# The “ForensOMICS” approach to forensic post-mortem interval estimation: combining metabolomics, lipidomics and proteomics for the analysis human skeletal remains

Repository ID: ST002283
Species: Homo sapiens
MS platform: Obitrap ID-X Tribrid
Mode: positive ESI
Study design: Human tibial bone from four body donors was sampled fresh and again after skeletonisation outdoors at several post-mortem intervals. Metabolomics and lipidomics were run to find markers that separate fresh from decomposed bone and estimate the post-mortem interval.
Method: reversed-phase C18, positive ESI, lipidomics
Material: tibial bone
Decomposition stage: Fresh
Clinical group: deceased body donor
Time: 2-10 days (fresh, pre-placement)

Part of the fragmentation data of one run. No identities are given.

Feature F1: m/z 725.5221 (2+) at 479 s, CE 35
173.4571 Th / 100
133.0860 Th / 70
177.1124 Th / 44
173.4666 Th / 20
576.5062 Th / 20
221.1390 Th / 15
582.3497 Th / 14
1351.6941 Th / 13
550.2271 Th / 13
598.6059 Th / 12
869.3082 Th / 12
767.4686 Th / 12
1320.0073 Th / 11
353.2151 Th / 11
197.6887 Th / 11
399.7096 Th / 11
375.1421 Th / 11
417.1926 Th / 11

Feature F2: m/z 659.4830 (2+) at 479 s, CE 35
133.0860 Th / 100
173.4610 Th / 67
177.1124 Th / 41
147.3557 Th / 35
221.1386 Th / 32
147.3663 Th / 20
117.0911 Th / 17
265.1633 Th / 17
147.3759 Th / 13
385.3723 Th / 12
353.2184 Th / 12
817.5311 Th / 11
147.3458 Th / 11
341.3410 Th / 11
312.5151 Th / 11
181.9659 Th / 11
642.4876 Th / 10
292.9878 Th / 10

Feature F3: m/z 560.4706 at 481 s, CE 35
369.3539 Th / 100
89.0596 Th / 69
372.7734 Th / 66
217.2146 Th / 59
133.0863 Th / 58
450.6680 Th / 57
407.8698 Th / 54
302.8149 Th / 50
211.2345 Th / 50

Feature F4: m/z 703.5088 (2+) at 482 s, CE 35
133.0859 Th / 100
173.4639 Th / 48
177.1122 Th / 48
703.5143 Th / 39
173.4544 Th / 34
221.1386 Th / 18
341.3428 Th / 13
686.5190 Th / 11
695.4971 Th / 11
309.1905 Th / 10
131.0703 Th / 8
353.2181 Th / 8
1169.0486 Th / 8
1176.0682 Th / 8
406.7031 Th / 8
175.0970 Th / 8
385.3672 Th / 7
496.7040 Th / 7

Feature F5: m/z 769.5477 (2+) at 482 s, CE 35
133.0860 Th / 100
173.4612 Th / 66
177.1124 Th / 49
769.5468 Th / 28
147.3634 Th / 27
147.3535 Th / 26
184.0736 Th / 21
1168.8539 Th / 14
147.3733 Th / 13
498.3885 Th / 12
798.4540 Th / 12
734.5980 Th / 12
524.4042 Th / 12
366.7729 Th / 12
578.5237 Th / 11
1213.8926 Th / 11
720.7642 Th / 11
1149.0472 Th / 11

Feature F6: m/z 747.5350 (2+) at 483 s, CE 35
184.0737 Th / 100
173.4618 Th / 39
133.0860 Th / 34
177.1124 Th / 16
185.0771 Th / 14
221.1388 Th / 7
173.4526 Th / 6
747.5399 Th / 5
385.3692 Th / 4
1257.9137 Th / 4
341.3438 Th / 4
1028.1512 Th / 4
988.6124 Th / 3
561.1274 Th / 3
878.0627 Th / 3
982.3321 Th / 3
1032.6058 Th / 3
1136.7279 Th / 3

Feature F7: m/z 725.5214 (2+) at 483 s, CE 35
576.5075 Th / 100
133.0859 Th / 80
173.4632 Th / 66
177.1125 Th / 39
454.3250 Th / 38
426.2944 Th / 36
453.3221 Th / 30
173.4538 Th / 29
425.2910 Th / 23
311.2583 Th / 18
199.1254 Th / 18
243.1519 Th / 14
265.1649 Th / 13
725.5244 Th / 12
1004.6174 Th / 12
341.3414 Th / 12
575.5054 Th / 11
397.2470 Th / 10

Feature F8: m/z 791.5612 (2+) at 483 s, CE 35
173.4639 Th / 100
133.0860 Th / 73
173.4543 Th / 72
177.1123 Th / 42
341.3431 Th / 21
221.1386 Th / 19
783.5497 Th / 15
576.5084 Th / 14
353.2168 Th / 13
728.4703 Th / 13
1205.7882 Th / 13
889.2422 Th / 13
1505.5375 Th / 11
1126.6886 Th / 11
1094.4092 Th / 11
1068.4087 Th / 11
587.6137 Th / 10
198.4786 Th / 9

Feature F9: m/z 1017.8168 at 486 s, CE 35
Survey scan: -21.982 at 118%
577.5198 Th / 100
578.5233 Th / 67
602.5258 Th / 66
111.0916 Th / 58
339.2906 Th / 55
183.0809 Th / 52
652.0659 Th / 51
299.2418 Th / 48
483.0234 Th / 43
135.1169 Th / 43
105.0697 Th / 40
147.8713 Th / 39
153.1201 Th / 38
157.2047 Th / 33
109.1011 Th / 32

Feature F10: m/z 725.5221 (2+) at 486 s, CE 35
576.5074 Th / 100
133.0859 Th / 99
173.4592 Th / 99
177.1123 Th / 60
453.3219 Th / 34
454.3256 Th / 32
221.1385 Th / 27
425.2914 Th / 24
426.2941 Th / 22
575.5027 Th / 17
549.4882 Th / 16
265.1644 Th / 16
725.5194 Th / 14
341.3427 Th / 13
199.1254 Th / 13
199.0970 Th / 13
342.3453 Th / 13
311.2586 Th / 12

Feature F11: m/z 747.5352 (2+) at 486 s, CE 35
133.0860 Th / 100
184.0735 Th / 73
177.1123 Th / 53
173.4642 Th / 52
173.4545 Th / 46
221.1385 Th / 33
341.3419 Th / 18
739.5225 Th / 16
185.0769 Th / 15
385.3675 Th / 12
1080.7985 Th / 11
283.1749 Th / 10
199.1256 Th / 10
309.1905 Th / 9
131.0701 Th / 9
251.6653 Th / 9
916.5716 Th / 8
221.1272 Th / 8

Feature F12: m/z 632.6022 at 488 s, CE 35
89.0597 Th / 100
133.0861 Th / 61
524.0997 Th / 43
467.9701 Th / 38
194.9764 Th / 36
167.0462 Th / 36
498.7608 Th / 35
160.9401 Th / 32

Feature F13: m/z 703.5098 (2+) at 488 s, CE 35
133.0860 Th / 100
177.1122 Th / 34
173.4630 Th / 26
221.1385 Th / 26
147.3613 Th / 19
199.1251 Th / 15
147.3499 Th / 15
173.4537 Th / 13
1169.8470 Th / 11
1212.8909 Th / 10
309.1910 Th / 9
1125.8256 Th / 9
1080.7896 Th / 9
341.3425 Th / 8
385.3683 Th / 8
265.1643 Th / 8
147.3710 Th / 8
1036.7682 Th / 8

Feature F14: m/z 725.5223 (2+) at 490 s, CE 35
576.5076 Th / 100
133.0860 Th / 94
173.4560 Th / 69
177.1122 Th / 41
428.3095 Th / 34
452.3104 Th / 33
173.4650 Th / 30
427.3059 Th / 27
221.1386 Th / 19
575.5044 Th / 18
451.3060 Th / 16
341.3424 Th / 15
338.2774 Th / 15
454.3266 Th / 14
337.2748 Th / 13
725.5233 Th / 12
455.3377 Th / 12
199.1255 Th / 12

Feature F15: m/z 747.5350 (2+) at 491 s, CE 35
133.0862 Th / 100
173.4631 Th / 74
184.0739 Th / 60
177.1126 Th / 52
221.1394 Th / 36
173.4535 Th / 29
341.3426 Th / 23
1213.8748 Th / 17
916.5745 Th / 15
1004.6212 Th / 14
309.1917 Th / 14
1169.8577 Th / 12
221.6412 Th / 12
385.3699 Th / 12
1080.7949 Th / 12
1092.6746 Th / 12
353.2181 Th / 11
573.3522 Th / 10

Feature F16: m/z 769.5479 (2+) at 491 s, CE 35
133.0859 Th / 100
177.1122 Th / 61
221.1383 Th / 30
734.6012 Th / 28
173.4636 Th / 28
498.3896 Th / 18
496.3734 Th / 17
147.3552 Th / 16
173.4542 Th / 16
550.4921 Th / 16
769.5463 Th / 15
495.3698 Th / 15
524.4036 Th / 15
341.3417 Th / 14
761.5381 Th / 14
1168.8422 Th / 12
147.3650 Th / 12
960.5922 Th / 11

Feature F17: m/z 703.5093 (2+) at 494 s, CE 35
133.0860 Th / 100
173.4618 Th / 67
177.1123 Th / 53
221.1384 Th / 17
385.3685 Th / 14
341.3423 Th / 12
828.5145 Th / 12
184.0735 Th / 12
173.4526 Th / 11
265.1649 Th / 11
309.1914 Th / 10
1080.8041 Th / 10
784.4933 Th / 9
175.0967 Th / 9
131.0706 Th / 9
686.5167 Th / 9
134.0891 Th / 8
695.4963 Th / 8

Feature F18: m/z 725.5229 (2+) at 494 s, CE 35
173.4595 Th / 100
133.0860 Th / 83
177.1123 Th / 42
549.4888 Th / 27
453.3217 Th / 26
576.5065 Th / 26
221.1387 Th / 21
199.0967 Th / 17
341.3419 Th / 16
199.1258 Th / 13
717.5072 Th / 11
455.3380 Th / 11
385.3704 Th / 10
872.5433 Th / 9
1213.8813 Th / 9
691.5476 Th / 9
725.5201 Th / 8
899.5497 Th / 8

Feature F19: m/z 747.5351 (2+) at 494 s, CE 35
133.0860 Th / 100
177.1122 Th / 53
173.4603 Th / 36
221.1385 Th / 26
184.0735 Th / 26
341.3420 Th / 18
147.3569 Th / 17
385.3691 Th / 15
730.5414 Th / 14
1004.6183 Th / 14
199.1249 Th / 12
1081.8013 Th / 12
147.3465 Th / 10
739.5209 Th / 9
1257.9099 Th / 9
309.1917 Th / 9
353.2179 Th / 9
1125.8331 Th / 9

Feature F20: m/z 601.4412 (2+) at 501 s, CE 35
133.0860 Th / 100
177.1124 Th / 54
173.4636 Th / 52
221.1384 Th / 30
173.4542 Th / 28
117.0912 Th / 16
134.0893 Th / 13
741.4650 Th / 13
221.6404 Th / 13
877.6661 Th / 13
353.2190 Th / 12
265.1644 Th / 11
313.3107 Th / 11
921.6881 Th / 11
417.2598 Th / 11
723.4404 Th / 10
199.6274 Th / 10
327.2026 Th / 9

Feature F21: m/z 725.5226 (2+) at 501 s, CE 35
133.0859 Th / 100
177.1122 Th / 53
221.1386 Th / 31
173.4610 Th / 25
549.4892 Th / 21
199.1256 Th / 18
341.3417 Th / 14
717.5104 Th / 11
353.2181 Th / 11
481.3905 Th / 11
960.5922 Th / 10
725.5210 Th / 10
385.3684 Th / 10
147.3595 Th / 9
339.2901 Th / 9
283.1758 Th / 9
1169.8585 Th / 9
175.0962 Th / 8

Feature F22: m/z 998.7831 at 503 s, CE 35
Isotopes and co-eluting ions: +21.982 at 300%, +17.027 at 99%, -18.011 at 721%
111.0916 Th / 100
109.1010 Th / 85
717.4551 Th / 77
981.7542 Th / 69
575.5068 Th / 56
539.9053 Th / 55
941.7033 Th / 49
135.8683 Th / 42
121.1014 Th / 42
182.9295 Th / 39
123.1166 Th / 37
99.8534 Th / 25

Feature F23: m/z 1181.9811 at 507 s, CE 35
615.4963 Th / 100
589.4819 Th / 46
829.4877 Th / 8
475.7757 Th / 7
354.1574 Th / 6
265.7708 Th / 6
200.9651 Th / 6
212.9051 Th / 5
133.0858 Th / 5
165.1707 Th / 5

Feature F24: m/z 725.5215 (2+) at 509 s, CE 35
133.0859 Th / 100
173.4625 Th / 61
691.5881 Th / 48
177.1122 Th / 45
147.3567 Th / 37
549.4864 Th / 35
453.3583 Th / 26
221.1387 Th / 23
313.2745 Th / 21
481.3893 Th / 18
147.3666 Th / 15
385.3687 Th / 15
173.4534 Th / 14
147.3456 Th / 14
147.3864 Th / 14
147.3764 Th / 13
341.3428 Th / 13
446.9181 Th / 13

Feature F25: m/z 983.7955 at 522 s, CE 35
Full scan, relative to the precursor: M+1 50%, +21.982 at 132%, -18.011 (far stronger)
604.5353 Th / 100
467.3706 Th / 88
895.6507 Th / 85
576.5046 Th / 84
355.0685 Th / 76
575.4985 Th / 73
468.3739 Th / 73
603.5302 Th / 73
109.1008 Th / 70
492.3741 Th / 67
594.5126 Th / 66
507.4021 Th / 66
509.3801 Th / 57
925.7021 Th / 52
409.2549 Th / 51
577.5153 Th / 50
121.1009 Th / 49
359.0273 Th / 49

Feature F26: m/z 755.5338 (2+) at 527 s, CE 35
757.5577 Th / 100
475.3027 Th / 10
173.4626 Th / 9
625.5158 Th / 6
603.5335 Th / 5
580.5291 Th / 3
483.3639 Th / 3
484.3693 Th / 3
173.4531 Th / 3
722.5938 Th / 2
501.3579 Th / 2
552.5063 Th / 2

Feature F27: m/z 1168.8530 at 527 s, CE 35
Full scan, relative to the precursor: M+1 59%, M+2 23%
133.0860 Th / 100
869.6025 Th / 40
850.6053 Th / 40
365.2413 Th / 34
185.7734 Th / 28
132.1728 Th / 25
116.8607 Th / 25

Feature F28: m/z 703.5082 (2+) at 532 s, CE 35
133.0859 Th / 100
173.4610 Th / 55
177.1123 Th / 49
147.3614 Th / 25
341.3426 Th / 18
221.1390 Th / 16
695.4947 Th / 14
1169.8511 Th / 13
283.1749 Th / 12
155.0991 Th / 12
184.0734 Th / 11
147.3519 Th / 11
147.3717 Th / 10
134.0892 Th / 10
872.5440 Th / 9
1105.0708 Th / 9
147.3410 Th / 9
1256.2606 Th / 9

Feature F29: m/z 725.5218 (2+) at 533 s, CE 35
133.0858 Th / 100
173.4636 Th / 54
177.1122 Th / 49
604.5383 Th / 33
173.4540 Th / 29
221.1387 Th / 25
577.5187 Th / 22
341.3423 Th / 17
339.2901 Th / 16
725.5227 Th / 15
340.2939 Th / 14
578.5206 Th / 12
453.3588 Th / 10
1213.8813 Th / 9
131.0704 Th / 9
353.2174 Th / 9
199.1249 Th / 8
916.5714 Th / 8

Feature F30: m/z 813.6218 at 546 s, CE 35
184.0736 Th / 100
813.6199 Th / 23
124.9999 Th / 6

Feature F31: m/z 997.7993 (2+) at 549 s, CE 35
929.7416 Th / 100
173.4595 Th / 34
928.7687 Th / 27
868.7104 Th / 23
578.5230 Th / 23
355.0709 Th / 20
886.7217 Th / 19
371.1026 Th / 18
577.5198 Th / 17
273.1852 Th / 14
285.0098 Th / 14
359.0296 Th / 14
602.5234 Th / 13
356.0724 Th / 12
698.5079 Th / 12
299.0621 Th / 11
604.5389 Th / 10
700.5248 Th / 9

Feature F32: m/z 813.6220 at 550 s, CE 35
184.0736 Th / 100
813.6214 Th / 52
125.0000 Th / 6
89.0598 Th / 5
133.0861 Th / 5
531.3661 Th / 3
177.1124 Th / 2

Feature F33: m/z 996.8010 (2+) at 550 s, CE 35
577.5185 Th / 100
867.7040 Th / 64
173.4565 Th / 57
927.7613 Th / 47
273.1846 Th / 37
601.5186 Th / 37
603.5315 Th / 31
355.0699 Th / 26
697.5009 Th / 26
371.1017 Th / 21
493.3877 Th / 21
299.0614 Th / 20
885.7162 Th / 19
679.4922 Th / 18
173.4659 Th / 18
359.0288 Th / 18
605.5488 Th / 17
429.0885 Th / 16

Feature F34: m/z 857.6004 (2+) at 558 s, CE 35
823.6796 Th / 100
173.4586 Th / 100
575.5032 Th / 80
531.4051 Th / 61
559.4333 Th / 53
597.4873 Th / 40
533.4203 Th / 39
557.4204 Th / 38
259.2061 Th / 28
545.4575 Th / 27
261.2215 Th / 27
221.1536 Th / 22
547.4730 Th / 22
177.1120 Th / 19
277.2161 Th / 16
543.4423 Th / 15
587.4672 Th / 15
603.5281 Th / 15

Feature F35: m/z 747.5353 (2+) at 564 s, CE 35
133.0859 Th / 100
173.4627 Th / 57
177.1124 Th / 35
147.3530 Th / 31
147.3629 Th / 24
221.1383 Th / 22
173.4536 Th / 20
606.8481 Th / 14
147.3836 Th / 14
761.6029 Th / 14
147.3736 Th / 12
1127.4951 Th / 12
1047.9854 Th / 12
380.5120 Th / 12
343.3894 Th / 12
1024.9368 Th / 12
385.3677 Th / 12
333.0225 Th / 12

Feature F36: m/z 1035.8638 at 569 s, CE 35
867.7076 Th / 100
605.5499 Th / 91
575.5027 Th / 74
969.5173 Th / 66
565.9774 Th / 64
537.7937 Th / 58
521.0958 Th / 58
121.1012 Th / 55
479.7798 Th / 53
109.1011 Th / 49
224.2713 Th / 45
162.9797 Th / 42
139.1282 Th / 40
108.9487 Th / 31

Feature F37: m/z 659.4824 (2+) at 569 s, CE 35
133.0858 Th / 100
173.4560 Th / 62
177.1122 Th / 54
221.1382 Th / 30
173.4654 Th / 25
341.3426 Th / 17
117.0911 Th / 14
1080.7981 Th / 14
1036.7670 Th / 13
642.4857 Th / 11
265.1655 Th / 10
134.0892 Th / 9
229.6521 Th / 9
916.5714 Th / 8
314.0814 Th / 8
599.7832 Th / 7
301.7375 Th / 7
185.1714 Th / 7

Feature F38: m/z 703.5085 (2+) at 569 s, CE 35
133.0859 Th / 100
177.1123 Th / 49
221.1384 Th / 29
173.4637 Th / 26
147.3635 Th / 18
173.4542 Th / 17
341.3422 Th / 16
686.5164 Th / 14
147.3523 Th / 13
385.3692 Th / 13
960.5956 Th / 12
695.4982 Th / 11
1169.8452 Th / 9
199.1254 Th / 9
1168.8479 Th / 9
309.1915 Th / 9
243.1507 Th / 9
397.2450 Th / 8

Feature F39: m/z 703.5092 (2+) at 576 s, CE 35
133.0859 Th / 100
177.1123 Th / 63
173.4580 Th / 51
221.1384 Th / 27
147.3586 Th / 21
341.3424 Th / 17
147.3488 Th / 16
695.4932 Th / 13
828.5189 Th / 12
199.1253 Th / 11
740.4648 Th / 11
265.1659 Th / 10
385.3674 Th / 9
1078.4313 Th / 9
175.0967 Th / 9
147.3389 Th / 8
568.8569 Th / 8
1220.0925 Th / 8

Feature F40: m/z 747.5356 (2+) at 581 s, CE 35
133.0858 Th / 100
173.4585 Th / 92
177.1122 Th / 81
147.3562 Th / 40
147.3671 Th / 24
221.1381 Th / 22
147.3757 Th / 21
739.5226 Th / 21
1119.6484 Th / 17
730.5470 Th / 16
616.2189 Th / 16
341.3423 Th / 15
728.4174 Th / 15
327.9879 Th / 14
357.5749 Th / 14
147.3471 Th / 14
524.7936 Th / 13
423.2081 Th / 13

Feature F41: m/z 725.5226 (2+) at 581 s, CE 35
133.0859 Th / 100
173.4621 Th / 62
177.1122 Th / 48
221.1386 Th / 33
725.5222 Th / 16
341.3421 Th / 13
173.4526 Th / 12
309.1902 Th / 12
916.5699 Th / 11
199.1255 Th / 10
385.3692 Th / 10
283.1758 Th / 9
175.0963 Th / 9
353.2168 Th / 7
243.1516 Th / 7
872.5452 Th / 6
1049.6451 Th / 6
229.6520 Th / 6

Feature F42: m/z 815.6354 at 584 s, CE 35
184.0736 Th / 100
124.9999 Th / 6
815.6398 Th / 3

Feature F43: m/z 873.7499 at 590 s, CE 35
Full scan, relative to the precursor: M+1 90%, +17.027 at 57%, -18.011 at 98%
578.5233 Th / 100
579.5323 Th / 91
562.4913 Th / 91
95.0856 Th / 83
109.1011 Th / 82
558.4636 Th / 77
822.7074 Th / 69
598.4908 Th / 65
293.9209 Th / 61
321.9993 Th / 59
253.1971 Th / 58
307.8380 Th / 55
197.9357 Th / 53
285.8120 Th / 51
189.9799 Th / 48
119.0856 Th / 48
93.0699 Th / 47
170.1438 Th / 46

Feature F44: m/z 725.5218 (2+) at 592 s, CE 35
133.0860 Th / 100
177.1121 Th / 41
173.4640 Th / 30
147.3575 Th / 27
173.4545 Th / 26
221.1384 Th / 24
341.3419 Th / 17
147.3675 Th / 14
1092.6833 Th / 13
147.3478 Th / 13
385.3697 Th / 12
1309.3861 Th / 11
725.5193 Th / 10
717.5048 Th / 10
441.2699 Th / 10
147.3778 Th / 10
147.3380 Th / 10
353.2185 Th / 9

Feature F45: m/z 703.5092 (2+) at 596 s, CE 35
133.0859 Th / 100
173.4587 Th / 97
177.1122 Th / 48
221.1386 Th / 27
341.3428 Th / 19
199.1252 Th / 19
175.0968 Th / 12
353.2171 Th / 11
686.5137 Th / 10
872.5426 Th / 9
695.4994 Th / 9
265.1646 Th / 9
1124.8225 Th / 9
916.5717 Th / 9
784.4909 Th / 8
1256.8971 Th / 8
992.7445 Th / 8
243.1529 Th / 8

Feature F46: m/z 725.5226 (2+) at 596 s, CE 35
133.0859 Th / 100
177.1123 Th / 49
221.1385 Th / 34
173.4588 Th / 31
341.3427 Th / 18
385.3687 Th / 14
199.1255 Th / 13
147.3635 Th / 13
916.5657 Th / 11
309.1910 Th / 11
717.5101 Th / 11
828.5155 Th / 11
353.2179 Th / 10
725.5204 Th / 10
283.1750 Th / 10
147.3533 Th / 9
960.6031 Th / 9
131.0703 Th / 9

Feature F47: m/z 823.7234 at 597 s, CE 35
89.0597 Th / 100
576.5087 Th / 69
133.0863 Th / 67
523.4284 Th / 65
522.4201 Th / 48
540.1509 Th / 48
685.4444 Th / 45
478.3658 Th / 45
322.0178 Th / 44
228.8758 Th / 43
369.6992 Th / 43
347.2651 Th / 42
198.2551 Th / 40
377.4558 Th / 39
95.0855 Th / 39
184.1267 Th / 37
127.0956 Th / 37
207.8734 Th / 36

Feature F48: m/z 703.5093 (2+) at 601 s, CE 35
133.0860 Th / 100
173.4556 Th / 56
177.1123 Th / 37
173.4650 Th / 29
221.1385 Th / 20
341.3415 Th / 18
695.5001 Th / 11
265.1646 Th / 11
309.1902 Th / 10
199.1262 Th / 10
385.3677 Th / 9
1168.8389 Th / 9
397.2419 Th / 8
353.2177 Th / 8
872.5383 Th / 7
686.5179 Th / 7
873.5464 Th / 7
559.7819 Th / 7

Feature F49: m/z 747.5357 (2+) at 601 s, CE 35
133.0860 Th / 100
177.1122 Th / 50
221.1385 Th / 22
173.4552 Th / 21
147.3512 Th / 15
173.4643 Th / 15
265.1643 Th / 12
341.3420 Th / 12
199.1253 Th / 12
309.1911 Th / 11
175.0966 Th / 11
147.3625 Th / 11
207.6387 Th / 11
353.2176 Th / 10
1124.8275 Th / 10
829.5178 Th / 9
747.5461 Th / 9
960.5975 Th / 9

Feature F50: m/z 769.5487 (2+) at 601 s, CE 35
133.0860 Th / 100
173.4554 Th / 74
173.4649 Th / 47
177.1122 Th / 35
221.1385 Th / 32
496.4089 Th / 23
468.3778 Th / 22
495.4067 Th / 21
769.5478 Th / 16
341.3429 Th / 16
265.1646 Th / 14
353.2185 Th / 13
385.3701 Th / 13
1169.8588 Th / 12
580.5352 Th / 12
1301.9330 Th / 12
761.5383 Th / 11
467.3745 Th / 10

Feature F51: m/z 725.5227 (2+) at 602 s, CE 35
173.4593 Th / 100
133.0858 Th / 72
177.1122 Th / 29
221.1384 Th / 23
725.5250 Th / 9
717.5053 Th / 9
916.5606 Th / 9
385.3699 Th / 9
1048.6490 Th / 8
386.3730 Th / 8
341.3421 Th / 7
309.1912 Th / 7
333.7798 Th / 7
1100.6278 Th / 7
917.9001 Th / 7
199.1254 Th / 6
960.6003 Th / 6
1107.8010 Th / 6

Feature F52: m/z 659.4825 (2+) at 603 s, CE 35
173.4591 Th / 100
133.0859 Th / 66
177.1123 Th / 45
221.1388 Th / 14
397.2454 Th / 11
199.1248 Th / 11
341.3417 Th / 10
265.1650 Th / 9
879.2156 Th / 9
784.4942 Th / 9
209.2749 Th / 9
782.0333 Th / 8
676.1028 Th / 8
299.0770 Th / 8
642.4888 Th / 8
175.0967 Th / 8
676.0309 Th / 8
377.1614 Th / 8

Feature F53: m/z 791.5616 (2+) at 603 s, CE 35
133.0860 Th / 100
173.4557 Th / 48
177.1123 Th / 43
147.3621 Th / 34
221.1388 Th / 30
147.3510 Th / 29
173.4653 Th / 28
199.1259 Th / 16
960.6029 Th / 16
147.3416 Th / 16
1135.6226 Th / 14
147.3712 Th / 13
291.2065 Th / 13
1093.6857 Th / 12
1184.1884 Th / 12
493.3902 Th / 12
286.6636 Th / 12
715.6762 Th / 12

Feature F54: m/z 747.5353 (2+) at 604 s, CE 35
133.0859 Th / 100
173.4568 Th / 77
177.1123 Th / 46
221.1384 Th / 22
173.4660 Th / 15
739.0189 Th / 12
341.3414 Th / 12
1257.9012 Th / 11
730.5371 Th / 11
309.1920 Th / 10
385.3709 Th / 9
187.8769 Th / 9
131.0704 Th / 9
1184.7726 Th / 8
785.3856 Th / 8
199.1258 Th / 8
265.1648 Th / 8
554.2173 Th / 8

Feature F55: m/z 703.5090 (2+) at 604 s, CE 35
133.0860 Th / 100
173.4625 Th / 74
177.1123 Th / 44
221.1388 Th / 22
173.4530 Th / 18
341.3417 Th / 14
353.2180 Th / 10
385.3692 Th / 10
872.5318 Th / 9
134.0895 Th / 9
175.0967 Th / 9
1213.8781 Th / 9
229.6516 Th / 8
686.5181 Th / 7
1036.7756 Th / 7
960.5989 Th / 7
445.7578 Th / 7
298.7189 Th / 7

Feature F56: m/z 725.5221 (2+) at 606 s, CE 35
173.4573 Th / 100
133.0860 Th / 76
177.1123 Th / 28
221.1386 Th / 25
960.5959 Th / 12
309.1902 Th / 11
341.3436 Th / 11
353.2164 Th / 11
385.3686 Th / 8
535.9963 Th / 8
1191.8287 Th / 8
510.5302 Th / 8
560.4979 Th / 8
254.7053 Th / 8
437.5783 Th / 7
134.0884 Th / 7
262.8374 Th / 7
180.4087 Th / 7

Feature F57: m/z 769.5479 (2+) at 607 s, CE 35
133.0860 Th / 100
173.4578 Th / 69
177.1122 Th / 51
147.3624 Th / 30
147.3525 Th / 29
221.1386 Th / 26
769.5512 Th / 17
341.3428 Th / 16
147.3426 Th / 15
131.0701 Th / 14
147.3828 Th / 14
597.3307 Th / 14
673.7709 Th / 13
147.3724 Th / 13
1267.9347 Th / 13
360.7326 Th / 12
511.6360 Th / 12
265.1656 Th / 12

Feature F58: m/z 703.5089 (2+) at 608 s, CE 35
133.0859 Th / 100
173.4555 Th / 98
177.1123 Th / 62
173.4650 Th / 56
221.1385 Th / 29
341.3423 Th / 26
199.1253 Th / 19
1124.8187 Th / 18
385.3690 Th / 17
265.1646 Th / 15
703.5050 Th / 14
811.4922 Th / 14
873.5471 Th / 13
545.1498 Th / 12
940.6586 Th / 12
296.4414 Th / 12
309.1905 Th / 12
305.5152 Th / 12

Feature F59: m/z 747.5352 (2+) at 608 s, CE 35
133.0860 Th / 100
177.1123 Th / 49
173.4616 Th / 32
221.1388 Th / 28
341.3418 Th / 17
147.3595 Th / 16
747.5414 Th / 14
199.1255 Th / 11
353.2179 Th / 10
1212.8621 Th / 9
385.3698 Th / 9
730.5404 Th / 9
1125.8278 Th / 8
327.2005 Th / 8
739.5198 Th / 8
309.1914 Th / 8
265.1658 Th / 8
1301.9346 Th / 8

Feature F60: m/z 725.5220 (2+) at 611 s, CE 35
133.0860 Th / 100
177.1123 Th / 68
173.4640 Th / 29
221.1384 Th / 27
147.3569 Th / 27
173.4544 Th / 25
1212.8776 Th / 16
341.3419 Th / 15
147.3663 Th / 15
199.1256 Th / 13
353.2189 Th / 13
385.3707 Th / 12
725.5176 Th / 12
1124.8280 Th / 12
717.5108 Th / 12
872.5411 Th / 11
828.5080 Th / 10
717.0185 Th / 10
